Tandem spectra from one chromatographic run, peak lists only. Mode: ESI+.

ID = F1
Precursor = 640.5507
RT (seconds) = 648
mass | rel. int.
640.5505 | 999
638.5367 | 350
297.1934 | 192
84.9951 | 173
295.1786 | 69
298.1964 | 52
195.1534 | 49
177.1414 | 44
144.0766 | 37
285.2633 | 35
$$$$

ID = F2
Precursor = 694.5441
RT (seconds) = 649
mass | rel. int.
694.5436 | 999
438.2955 | 489
630.5424 | 199
374.2958 | 152
439.2985 | 129
631.5497 | 99
289.1635 | 77
375.2944 | 62
691.5594 | 57
692.5533 | 51
$$$$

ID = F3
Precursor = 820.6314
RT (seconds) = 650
mass | rel. int.
820.6306 | 999
818.6151 | 29
759.5287 | 25
817.6201 | 25
349.1554 | 24
184.0511 | 15
146.9566 | 12
496.3254 | 12
760.5334 | 8
761.5406 | 8
$$$$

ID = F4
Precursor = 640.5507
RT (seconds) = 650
mass | rel. int.
640.5498 | 999
638.5347 | 376
297.1931 | 186
84.9950 | 157
295.1792 | 80
195.1531 | 78
298.1955 | 38
144.0768 | 35
177.1425 | 34
637.4767 | 29
$$$$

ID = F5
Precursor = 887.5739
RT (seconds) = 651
mass | rel. int.
591.2597 | 999
609.2695 | 476
592.2638 | 426
887.5726 | 202
610.2729 | 191
608.2630 | 147
531.2377 | 129
869.5640 | 99
593.2667 | 99
559.2323 | 97
$$$$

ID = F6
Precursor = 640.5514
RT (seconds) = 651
mass | rel. int.
640.5488 | 999
638.5354 | 347
297.1938 | 196
84.9953 | 180
295.1759 | 61
195.1536 | 55
177.1411 | 50
298.1977 | 41
285.2660 | 40
637.5252 | 35
$$$$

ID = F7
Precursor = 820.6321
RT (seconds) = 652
mass | rel. int.
820.6324 | 999
818.6064 | 122
817.6340 | 76
759.5368 | 73
760.5335 | 49
635.5402 | 43
146.9547 | 30
586.5114 | 28
613.5516 | 25
179.0818 | 22
$$$$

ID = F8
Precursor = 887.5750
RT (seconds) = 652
mass | rel. int.
591.2602 | 999
609.2709 | 511
592.2634 | 420
887.5761 | 235
610.2736 | 195
608.2642 | 145
531.2390 | 118
869.5613 | 92
593.2664 | 88
559.2290 | 84
$$$$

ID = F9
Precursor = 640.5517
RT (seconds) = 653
mass | rel. int.
640.5537 | 999
638.5361 | 367
297.1944 | 214
84.9939 | 160
295.1780 | 90
195.1543 | 72
637.5184 | 65
298.1958 | 61
99.0130 | 52
285.2622 | 50
$$$$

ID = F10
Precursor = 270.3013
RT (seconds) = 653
mass | rel. int.
270.3018 | 999
186.2004 | 303
226.2329 | 102
254.2335 | 37
187.2041 | 31
102.0970 | 27
184.1858 | 26
227.2381 | 25
230.1313 | 22
$$$$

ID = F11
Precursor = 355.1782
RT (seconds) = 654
mass | rel. int.
355.1765 | 999
295.1361 | 84
179.0471 | 53
131.0600 | 49
353.1733 | 42
$$$$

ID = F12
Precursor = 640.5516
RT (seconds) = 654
mass | rel. int.
640.5511 | 999
638.5335 | 437
297.1923 | 245
84.9948 | 141
195.1532 | 103
285.2630 | 71
112.0463 | 66
99.0133 | 66
298.1971 | 56
295.1816 | 55
$$$$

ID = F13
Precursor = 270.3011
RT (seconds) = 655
mass | rel. int.
270.3007 | 999
186.2002 | 341
226.2352 | 111
102.0961 | 53
187.2057 | 37
227.2386 | 37
147.0921 | 29
268.2495 | 26
171.0932 | 20
181.0711 | 20
$$$$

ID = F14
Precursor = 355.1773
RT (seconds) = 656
mass | rel. int.
355.1762 | 999
353.1514 | 59
295.1395 | 49
310.3373 | 47
179.0853 | 42
237.0847 | 37
353.1967 | 36
293.1304 | 36
297.1413 | 34
263.0797 | 33
$$$$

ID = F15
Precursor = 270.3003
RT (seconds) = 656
mass | rel. int.
270.3015 | 999
186.2000 | 393
226.2363 | 71
227.2386 | 53
119.0572 | 35
184.1841 | 33
187.2031 | 31
100.0791 | 24
268.2492 | 22
102.0975 | 20
$$$$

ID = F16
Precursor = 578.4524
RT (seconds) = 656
mass | rel. int.
196.0742 | 999
578.4533 | 631
197.0764 | 102
276.2212 | 52
210.0913 | 41
575.4089 | 37
575.4876 | 29
513.4222 | 26
181.0602 | 21
183.1014 | 20
$$$$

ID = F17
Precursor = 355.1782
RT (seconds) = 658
mass | rel. int.
355.1771 | 999
353.1909 | 59
353.1263 | 45
79.0222 | 39
$$$$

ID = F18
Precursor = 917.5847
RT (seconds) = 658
mass | rel. int.
917.5841 | 999
639.2811 | 681
885.5588 | 449
579.2588 | 371
886.5602 | 307
640.2838 | 290
607.2551 | 260
580.2639 | 152
565.2414 | 119
608.2580 | 109
$$$$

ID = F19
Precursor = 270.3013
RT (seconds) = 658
mass | rel. int.
270.3011 | 999
186.2009 | 386
226.2365 | 164
187.2048 | 58
230.1230 | 52
184.1878 | 37
69.0333 | 34
268.2501 | 27
254.2335 | 23
228.2190 | 20
$$$$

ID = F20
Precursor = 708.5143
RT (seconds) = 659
mass | rel. int.
551.3261 | 999
607.3903 | 936
495.2626 | 768
663.4541 | 717
664.4578 | 372
552.3300 | 363
608.3925 | 351
496.2657 | 259
439.1978 | 125
553.3338 | 84
$$$$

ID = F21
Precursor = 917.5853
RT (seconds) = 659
mass | rel. int.
917.5832 | 999
639.2821 | 834
579.2590 | 495
885.5590 | 445
640.2849 | 330
607.2538 | 325
886.5635 | 316
580.2618 | 239
565.2437 | 146
552.2694 | 128
$$$$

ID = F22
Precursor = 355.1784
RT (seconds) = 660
mass | rel. int.
355.1785 | 999
353.1522 | 145
105.0430 | 83
300.0019 | 60
123.0134 | 55
223.0822 | 55
113.0306 | 54
$$$$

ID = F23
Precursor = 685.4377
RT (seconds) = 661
mass | rel. int.
685.4376 | 999
$$$$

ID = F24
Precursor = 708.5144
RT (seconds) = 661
mass | rel. int.
551.3270 | 999
607.3909 | 957
495.2630 | 885
663.4547 | 754
608.3946 | 430
552.3309 | 397
664.4590 | 393
496.2658 | 276
439.1990 | 148
609.3979 | 92
$$$$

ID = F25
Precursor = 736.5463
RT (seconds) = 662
mass | rel. int.
74.0608 | 999
736.5529 | 238
733.5486 | 119
672.5571 | 119
315.1864 | 95
75.0665 | 89
333.1985 | 88
551.3219 | 87
734.5611 | 85
608.3956 | 79
$$$$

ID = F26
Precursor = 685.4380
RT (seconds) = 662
mass | rel. int.
685.4382 | 999
$$$$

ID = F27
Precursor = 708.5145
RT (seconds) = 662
mass | rel. int.
551.3273 | 999
607.3914 | 881
495.2631 | 879
663.4561 | 663
608.3953 | 428
552.3312 | 387
664.4592 | 344
496.2668 | 291
439.1985 | 156
609.3989 | 84
$$$$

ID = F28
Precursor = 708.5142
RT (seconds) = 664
mass | rel. int.
551.3261 | 999
495.2619 | 907
607.3896 | 899
663.4545 | 671
552.3299 | 409
608.3952 | 377
664.4594 | 363
496.2645 | 310
439.1993 | 157
609.3947 | 94
$$$$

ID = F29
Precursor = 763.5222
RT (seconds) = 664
mass | rel. int.
101.0399 | 999
760.5964 | 330
761.5986 | 233
102.0976 | 180
377.2166 | 90
184.0532 | 68
378.2196 | 53
103.0986 | 50
708.5143 | 41
759.6069 | 41
$$$$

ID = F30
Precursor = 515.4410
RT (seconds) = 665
mass | rel. int.
515.4408 | 999
513.4232 | 66
256.2488 | 54
283.2537 | 54
513.3011 | 37
123.0157 | 37
513.5142 | 36
512.5000 | 32
219.1241 | 28
309.1209 | 27
$$$$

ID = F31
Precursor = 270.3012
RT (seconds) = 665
mass | rel. int.
270.3018 | 999
186.1996 | 371
226.2352 | 136
102.0969 | 72
184.1828 | 54
187.2060 | 49
268.2549 | 34
85.0694 | 24
185.1092 | 22
69.0329 | 19
$$$$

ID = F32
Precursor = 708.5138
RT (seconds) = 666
mass | rel. int.
495.2625 | 999
551.3259 | 819
607.3909 | 805
663.4537 | 684
664.4564 | 327
552.3305 | 292
608.3922 | 286
496.2662 | 268
439.1965 | 202
639.4947 | 101
$$$$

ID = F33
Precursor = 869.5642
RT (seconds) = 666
mass | rel. int.
869.5651 | 999
591.2603 | 579
592.2629 | 245
593.2697 | 107
867.6536 | 88
867.6151 | 61
866.6851 | 54
531.2303 | 49
811.4660 | 42
867.7410 | 36
$$$$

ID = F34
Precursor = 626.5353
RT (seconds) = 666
mass | rel. int.
626.5353 | 999
623.0349 | 169
84.9960 | 166
311.2085 | 107
99.0115 | 77
624.5226 | 63
623.4683 | 55
219.0418 | 53
624.0312 | 50
457.3589 | 45
$$$$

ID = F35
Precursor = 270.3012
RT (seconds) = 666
mass | rel. int.
270.3019 | 999
186.2008 | 327
226.2343 | 152
187.2018 | 37
184.1818 | 33
268.2480 | 32
119.0546 | 31
100.0790 | 25
$$$$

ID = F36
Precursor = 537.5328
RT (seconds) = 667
mass | rel. int.
282.2651 | 999
299.2927 | 189
283.2688 | 178
281.2817 | 141
300.2954 | 32
537.5273 | 28
284.2720 | 22
$$$$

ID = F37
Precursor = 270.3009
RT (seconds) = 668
mass | rel. int.
270.3009 | 999
186.2003 | 245
226.2358 | 182
102.0980 | 58
268.2491 | 48
187.2018 | 35
97.0701 | 26
121.0746 | 23
231.1051 | 21
107.0570 | 19
$$$$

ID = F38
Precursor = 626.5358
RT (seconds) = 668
mass | rel. int.
626.5352 | 999
84.9945 | 206
99.0119 | 203
623.0316 | 162
311.2107 | 109
219.0410 | 100
559.5177 | 89
624.5159 | 60
109.0715 | 44
624.4629 | 43
$$$$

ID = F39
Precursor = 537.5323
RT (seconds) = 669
mass | rel. int.
282.2653 | 999
283.2678 | 231
281.2818 | 211
299.2928 | 209
300.2943 | 43
537.5348 | 38
284.2728 | 26
264.2550 | 21
$$$$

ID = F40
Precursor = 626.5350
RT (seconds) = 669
mass | rel. int.
626.5349 | 999
311.2102 | 142
84.9948 | 103
623.0272 | 93
99.0115 | 86
624.5222 | 70
144.0757 | 47
624.0294 | 47
623.3777 | 27
157.0260 | 26
$$$$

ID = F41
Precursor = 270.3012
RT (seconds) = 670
mass | rel. int.
270.3013 | 999
186.1995 | 304
226.2359 | 122
184.1835 | 36
268.2446 | 35
254.2260 | 32
187.2021 | 21
83.0509 | 18
227.2502 | 17
$$$$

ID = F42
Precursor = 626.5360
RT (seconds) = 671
mass | rel. int.
626.5351 | 999
623.0305 | 121
99.0120 | 100
311.2106 | 89
84.9947 | 74
624.5264 | 54
624.0361 | 43
144.0755 | 40
239.2234 | 31
209.1716 | 26
$$$$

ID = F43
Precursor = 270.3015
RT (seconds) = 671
mass | rel. int.
270.3013 | 999
186.1999 | 457
226.2366 | 123
187.2043 | 75
227.2395 | 55
102.0978 | 51
268.2548 | 31
184.1785 | 29
97.0714 | 25
142.1365 | 23
$$$$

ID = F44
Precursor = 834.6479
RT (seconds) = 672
mass | rel. int.
834.6472 | 999
831.6304 | 8
496.3178 | 6
832.6340 | 5
$$$$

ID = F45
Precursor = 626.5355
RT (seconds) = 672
mass | rel. int.
626.5364 | 999
84.9944 | 188
99.0126 | 157
311.2094 | 140
623.0349 | 110
624.5153 | 92
624.0422 | 43
239.2187 | 41
623.3770 | 40
144.0781 | 34
$$$$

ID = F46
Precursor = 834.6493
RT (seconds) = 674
mass | rel. int.
834.6494 | 999
831.6583 | 22
831.6110 | 18
832.6515 | 15
820.6393 | 6
496.3286 | 6
355.1760 | 6
191.9830 | 6
832.7254 | 5
$$$$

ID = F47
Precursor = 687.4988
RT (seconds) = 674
mass | rel. int.
279.1067 | 999
687.4982 | 975
685.4382 | 609
280.1110 | 117
684.6046 | 34
685.5539 | 34
281.1143 | 27
355.1814 | 23
$$$$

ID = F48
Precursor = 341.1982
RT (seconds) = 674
mass | rel. int.
341.1980 | 999
339.1852 | 372
204.0402 | 104
121.0746 | 69
124.0694 | 49
177.1062 | 47
283.1947 | 44
$$$$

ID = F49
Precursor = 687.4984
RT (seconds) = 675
mass | rel. int.
279.1062 | 999
687.4995 | 698
685.4366 | 408
280.1111 | 159
$$$$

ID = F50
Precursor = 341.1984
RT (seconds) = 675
mass | rel. int.
341.1979 | 999
339.1815 | 287
339.1433 | 64
123.0123 | 54
249.0898 | 51
194.1049 | 47
235.1087 | 42
$$$$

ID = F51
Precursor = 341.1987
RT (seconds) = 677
mass | rel. int.
341.1999 | 999
339.1862 | 120
279.1051 | 72
155.1220 | 55
209.0556 | 48
296.3133 | 47
297.3237 | 45
$$$$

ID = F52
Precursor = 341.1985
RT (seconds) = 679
mass | rel. int.
341.1974 | 999
339.1831 | 220
272.2822 | 60
87.0097 | 47
$$$$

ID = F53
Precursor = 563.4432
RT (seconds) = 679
mass | rel. int.
563.4424 | 999
264.2538 | 322
560.5189 | 299
307.1912 | 94
561.5205 | 77
282.2673 | 65
265.2567 | 56
252.2505 | 51
561.3696 | 36
561.4038 | 35
$$$$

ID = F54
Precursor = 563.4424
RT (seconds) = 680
mass | rel. int.
563.4415 | 999
560.5214 | 239
264.2516 | 81
307.1893 | 71
561.5143 | 52
561.3572 | 35
282.2663 | 29
308.1946 | 19
310.3069 | 16
560.4684 | 16
$$$$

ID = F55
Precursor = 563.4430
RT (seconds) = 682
mass | rel. int.
560.5184 | 999
563.4420 | 698
561.5206 | 228
561.3714 | 128
264.2531 | 123
327.3300 | 81
209.0624 | 81
307.1050 | 76
158.9387 | 71
560.3743 | 61
$$$$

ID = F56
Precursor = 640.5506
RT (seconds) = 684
mass | rel. int.
640.5529 | 999
638.5374 | 199
297.1950 | 184
84.9945 | 137
195.1535 | 66
144.0757 | 59
97.0712 | 36
298.1973 | 34
295.1817 | 34
177.1427 | 32
$$$$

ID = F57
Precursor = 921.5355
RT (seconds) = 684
mass | rel. int.
625.2224 | 999
643.2295 | 441
626.2238 | 340
627.2183 | 336
645.2318 | 171
644.2328 | 138
642.2202 | 122
628.2281 | 103
903.5273 | 97
904.5263 | 93
$$$$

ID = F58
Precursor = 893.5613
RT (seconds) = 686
mass | rel. int.
539.2389 | 999
540.2412 | 448
893.5645 | 331
615.2587 | 232
616.2602 | 92
541.2459 | 60
583.2401 | 42
614.2466 | 38
891.6609 | 24
538.2269 | 20
$$$$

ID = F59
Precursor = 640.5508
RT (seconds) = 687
mass | rel. int.
640.5505 | 999
638.5310 | 236
297.1920 | 193
84.9950 | 98
177.1430 | 91
295.1790 | 57
285.2682 | 53
195.1548 | 51
144.0761 | 45
298.1944 | 34
$$$$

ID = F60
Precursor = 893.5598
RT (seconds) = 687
mass | rel. int.
539.2401 | 999
540.2439 | 420
893.5601 | 334
615.2585 | 279
616.2601 | 84
541.2458 | 69
617.2662 | 33
614.2473 | 32
583.2314 | 24
$$$$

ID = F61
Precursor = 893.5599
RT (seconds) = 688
mass | rel. int.
539.2400 | 999
540.2430 | 430
893.5602 | 314
615.2570 | 234
541.2470 | 88
616.2611 | 73
583.2303 | 34
614.2454 | 28
538.2317 | 22
$$$$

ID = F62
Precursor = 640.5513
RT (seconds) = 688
mass | rel. int.
640.5499 | 999
638.5379 | 227
297.1937 | 186
84.9942 | 165
177.1414 | 61
195.1593 | 53
99.0124 | 50
267.2528 | 47
295.1811 | 44
97.0695 | 41
$$$$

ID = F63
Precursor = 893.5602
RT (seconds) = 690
mass | rel. int.
539.2394 | 999
540.2430 | 345
893.5607 | 239
615.2565 | 211
616.2606 | 84
541.2453 | 69
614.2497 | 32
583.2289 | 26
617.2695 | 20
$$$$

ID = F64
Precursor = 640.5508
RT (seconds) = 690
mass | rel. int.
640.5507 | 999
638.5370 | 244
297.1938 | 191
84.9949 | 149
195.1534 | 69
177.1421 | 46
295.1760 | 46
285.2657 | 35
637.5336 | 33
267.2548 | 31
$$$$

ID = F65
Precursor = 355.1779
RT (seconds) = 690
mass | rel. int.
355.1764 | 999
353.1587 | 109
353.1922 | 86
124.9953 | 57
145.0408 | 47
$$$$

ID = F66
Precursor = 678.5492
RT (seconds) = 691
mass | rel. int.
678.5493 | 999
422.3000 | 478
614.5496 | 249
358.2976 | 236
423.3040 | 164
615.5532 | 126
675.5198 | 119
676.5349 | 99
616.5532 | 50
359.2988 | 42
$$$$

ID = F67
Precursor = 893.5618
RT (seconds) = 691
mass | rel. int.
539.2392 | 999
540.2416 | 374
893.5608 | 276
615.2581 | 206
616.2589 | 67
541.2456 | 62
614.2533 | 40
583.2302 | 29
538.2314 | 24
$$$$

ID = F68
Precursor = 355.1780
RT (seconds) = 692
mass | rel. int.
355.1772 | 999
353.1660 | 66
311.1885 | 48
$$$$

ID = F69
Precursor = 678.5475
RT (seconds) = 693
mass | rel. int.
422.2994 | 999
678.5490 | 974
358.2993 | 471
614.5454 | 375
423.3048 | 310
615.5508 | 200
359.3029 | 173
84.9954 | 151
676.5483 | 126
331.2525 | 119
$$$$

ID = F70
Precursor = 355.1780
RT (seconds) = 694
mass | rel. int.
355.1771 | 999
353.1345 | 70
181.0610 | 61
223.0727 | 50
295.1346 | 49
185.0312 | 47
353.1916 | 44
225.0901 | 42
286.9868 | 42
149.0698 | 39
$$$$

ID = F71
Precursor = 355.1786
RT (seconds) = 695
mass | rel. int.
355.1766 | 999
353.1621 | 128
353.1365 | 92
272.0067 | 65
103.0445 | 53
173.0292 | 45
$$$$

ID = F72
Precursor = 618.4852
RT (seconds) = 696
mass | rel. int.
210.0914 | 999
618.4858 | 743
615.5743 | 216
540.0048 | 201
477.9846 | 103
558.0116 | 101
616.5898 | 95
615.4570 | 90
211.0943 | 80
359.2188 | 76
$$$$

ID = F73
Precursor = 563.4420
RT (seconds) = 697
mass | rel. int.
563.4424 | 999
560.5145 | 126
307.1904 | 88
561.5020 | 60
163.0916 | 41
149.0711 | 34
308.1950 | 33
304.2470 | 26
561.4008 | 22
226.9334 | 21
$$$$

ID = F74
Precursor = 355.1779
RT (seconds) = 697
mass | rel. int.
355.1780 | 999
300.3109 | 184
353.1632 | 153
195.0759 | 51
224.0870 | 44
297.1363 | 44
301.3127 | 43
$$$$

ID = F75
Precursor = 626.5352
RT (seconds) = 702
mass | rel. int.
626.5352 | 999
84.9950 | 162
623.0317 | 137
99.0125 | 133
311.2104 | 63
624.0324 | 52
144.0758 | 49
312.2141 | 36
624.5079 | 35
257.2313 | 34
$$$$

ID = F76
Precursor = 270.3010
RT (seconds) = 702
mass | rel. int.
270.3007 | 999
186.2003 | 311
226.2357 | 205
227.2411 | 56
83.0515 | 54
187.2037 | 45
158.1656 | 35
93.0369 | 32
268.2472 | 29
254.2286 | 28
$$$$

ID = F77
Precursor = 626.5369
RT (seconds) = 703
mass | rel. int.
626.5364 | 999
84.9948 | 225
99.0126 | 178
623.0359 | 154
311.2085 | 94
624.0414 | 82
239.2233 | 65
623.3705 | 42
312.2116 | 38
624.5194 | 37
$$$$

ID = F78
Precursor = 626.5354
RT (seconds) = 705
mass | rel. int.
626.5341 | 999
99.0123 | 166
311.2119 | 129
623.0298 | 95
84.9944 | 91
624.0378 | 38
257.2300 | 33
370.2789 | 32
312.2122 | 31
144.0790 | 26
$$$$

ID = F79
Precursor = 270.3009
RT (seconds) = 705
mass | rel. int.
270.3008 | 999
186.2010 | 319
226.2352 | 236
187.2028 | 60
268.2488 | 48
227.2398 | 41
102.0958 | 37
184.1851 | 35
86.0626 | 23
171.0920 | 23
$$$$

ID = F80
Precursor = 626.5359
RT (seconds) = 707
mass | rel. int.
626.5353 | 999
623.0320 | 228
99.0131 | 159
84.9943 | 155
311.2107 | 121
624.0323 | 58
237.0880 | 34
109.0710 | 32
606.6273 | 30
354.3202 | 29
$$$$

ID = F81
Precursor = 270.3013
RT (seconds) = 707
mass | rel. int.
270.3008 | 999
186.2002 | 403
226.2343 | 206
184.1857 | 43
268.2492 | 30
100.0804 | 26
254.2300 | 26
227.2385 | 24
$$$$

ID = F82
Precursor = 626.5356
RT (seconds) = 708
mass | rel. int.
626.5365 | 999
311.2092 | 147
84.9946 | 138
99.0120 | 134
623.0342 | 107
624.0288 | 36
624.5428 | 34
295.1383 | 28
191.1560 | 27
623.3411 | 27
$$$$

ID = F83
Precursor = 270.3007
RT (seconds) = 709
mass | rel. int.
270.3009 | 999
186.1996 | 305
226.2348 | 254
187.2038 | 55
268.2516 | 47
114.0974 | 32
69.0348 | 29
97.0672 | 22
102.0959 | 21
$$$$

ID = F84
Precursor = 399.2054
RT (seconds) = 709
mass | rel. int.
399.2072 | 999
175.0899 | 87
397.1887 | 66
339.1791 | 65
355.1662 | 53
397.2975 | 50
121.0341 | 47
$$$$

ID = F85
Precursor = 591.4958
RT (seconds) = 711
mass | rel. int.
591.4937 | 999
335.2455 | 523
588.5493 | 253
336.2522 | 235
589.3997 | 85
589.5583 | 78
356.3839 | 53
477.2359 | 37
112.0825 | 36
310.3016 | 32
$$$$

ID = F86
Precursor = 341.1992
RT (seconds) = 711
mass | rel. int.
341.1992 | 999
339.1844 | 247
296.3176 | 80
204.0410 | 75
339.1357 | 72
279.1068 | 70
280.2554 | 67
235.1092 | 50
104.9644 | 49
339.3373 | 47
$$$$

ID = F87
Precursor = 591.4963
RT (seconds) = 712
mass | rel. int.
591.4940 | 999
335.2449 | 486
588.5500 | 205
336.2516 | 115
356.3785 | 88
589.3878 | 71
320.2264 | 62
589.5502 | 61
310.2928 | 54
589.3516 | 32
$$$$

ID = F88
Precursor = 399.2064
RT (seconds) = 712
mass | rel. int.
399.2078 | 999
341.2034 | 87
397.1992 | 85
339.1827 | 84
311.2890 | 57
195.0840 | 57
179.0444 | 55
397.2882 | 55
173.1051 | 53
$$$$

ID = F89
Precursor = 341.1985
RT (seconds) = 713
mass | rel. int.
341.1990 | 999
339.1827 | 226
159.0573 | 72
142.1393 | 45
161.0670 | 40
$$$$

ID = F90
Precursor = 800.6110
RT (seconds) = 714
mass | rel. int.
800.6078 | 999
104.0766 | 198
797.6421 | 110
798.5923 | 88
797.5283 | 77
798.6542 | 76
132.0758 | 58
797.7248 | 37
729.5681 | 36
738.5006 | 34
$$$$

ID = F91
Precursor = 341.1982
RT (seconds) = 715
mass | rel. int.
341.1978 | 999
339.1830 | 201
205.9870 | 43
$$$$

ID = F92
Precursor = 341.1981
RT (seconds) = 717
mass | rel. int.
341.1994 | 999
339.1863 | 202
281.0842 | 57
206.9978 | 55
149.0737 | 51
$$$$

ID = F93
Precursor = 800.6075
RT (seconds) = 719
mass | rel. int.
800.6086 | 999
104.0765 | 155
798.6031 | 121
797.6472 | 101
797.5319 | 101
184.0513 | 97
132.0741 | 75
389.2610 | 72
355.1741 | 38
544.3618 | 33
$$$$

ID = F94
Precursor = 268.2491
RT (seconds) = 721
mass | rel. int.
226.2339 | 999
186.2006 | 675
184.1863 | 111
83.0514 | 105
85.0687 | 104
128.1137 | 86
84.0473 | 84
169.0741 | 73
123.0852 | 72
69.0325 | 63
$$$$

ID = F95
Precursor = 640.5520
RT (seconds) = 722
mass | rel. int.
640.5511 | 999
297.1938 | 176
638.5344 | 159
84.9943 | 100
298.1977 | 42
144.0759 | 41
195.1532 | 38
177.1404 | 30
295.1741 | 23
99.0155 | 21
$$$$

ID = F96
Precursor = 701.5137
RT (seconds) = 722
mass | rel. int.
293.1228 | 999
701.5146 | 959
294.1277 | 145
699.5578 | 36
$$$$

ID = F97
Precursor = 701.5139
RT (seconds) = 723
mass | rel. int.
293.1232 | 999
701.5139 | 807
294.1278 | 169
699.5415 | 28
295.1309 | 25
$$$$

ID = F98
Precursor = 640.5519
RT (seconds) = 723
mass | rel. int.
640.5522 | 999
297.1927 | 274
638.5328 | 231
84.9945 | 156
195.1540 | 70
298.1937 | 60
177.1428 | 48
144.0753 | 39
295.1756 | 30
285.2685 | 27
$$$$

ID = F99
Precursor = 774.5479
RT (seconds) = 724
mass | rel. int.
774.5446 | 999
731.5023 | 850
772.5759 | 690
163.9855 | 565
732.5003 | 479
633.5247 | 340
771.6205 | 337
184.0529 | 273
307.2893 | 194
120.9379 | 181
$$$$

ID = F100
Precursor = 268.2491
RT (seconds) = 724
mass | rel. int.
226.2354 | 999
186.2013 | 897
268.2517 | 363
97.0684 | 148
227.2392 | 121
102.0958 | 103
184.1857 | 82
$$$$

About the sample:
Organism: Lobophytum sp.
Mass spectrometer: maXis
Material: soft coral extract
Dataset: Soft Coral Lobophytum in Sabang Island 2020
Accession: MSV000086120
